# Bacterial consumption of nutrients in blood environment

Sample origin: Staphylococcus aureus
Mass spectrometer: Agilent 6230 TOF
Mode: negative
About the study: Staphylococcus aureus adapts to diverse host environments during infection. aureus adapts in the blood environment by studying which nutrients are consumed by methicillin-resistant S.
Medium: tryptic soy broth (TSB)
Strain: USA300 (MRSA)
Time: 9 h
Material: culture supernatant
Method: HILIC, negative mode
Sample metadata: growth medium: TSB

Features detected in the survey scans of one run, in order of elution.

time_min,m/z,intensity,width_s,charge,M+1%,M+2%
3.88,335.081,6.9e3,8,-,-,-
3.88,522.318,6.3e3,57,-,-,-
3.88,418.166,5.9e3,26,-,-,-
3.88,300.155,5.8e3,24,-,-,-
3.88,542.273,5.2e3,4,-,-,-
3.90,464.156,1.8e4,46,-,-,-
3.90,324.106,1.0e4,21,-,-,-
3.90,154.969,8.6e3,74,-,-,-
3.90,460.172,6.9e3,46,-,-,-
3.90,320.112,5.8e3,7,-,-,-
3.92,329.143,2.4e4,8,-,-,-
3.92,102.956,2.3e4,96,-,-,-
3.92,452.145,8.8e3,8,-,-,-
3.92,303.138,7.6e3,11,-,-,-
3.92,592.257,6.7e3,24,-,-,-
3.92,711.256,6.4e3,36,-,-,-
3.92,326.111,5.9e3,15,-,-,-
3.92,659.228,5.8e3,23,-,-,-
3.92,653.301,5.8e3,17,-,-,-
3.93,289.135,2.3e4,20,-,-,-
3.93,299.088,7.0e3,7,-,-,-
3.93,494.168,6.0e3,14,-,-,-
3.95,421.171,1.3e4,8,-,-,-
3.95,273.140,1.3e4,5,-,-,-
3.95,236.089,8.6e3,35,-,-,-
3.95,308.097,8.3e3,37,-,-,-
3.95,310.101,6.9e3,12,-,-,-
3.95,316.116,5.6e3,5,-,-,-
3.95,579.211,5.6e3,8,-,-,-
3.97,93.007,4.2e4,93,-,-,-
3.97,353.141,2.8e4,11,-,-,-
3.97,322.127,1.7e4,17,-,-,-
3.97,445.191,1.3e4,27,-,-,-
3.97,422.128,1.2e4,32,-,-,-
3.97,428.182,1.2e4,31,-,-,-
3.97,356.139,1.0e4,17,-,-,-
3.97,542.147,8.2e3,17,-,-,-
3.97,104.953,7.9e3,86,-,-,-
3.97,491.249,7.0e3,12,-,-,-
3.98,382.178,1.8e4,6,-,-,-
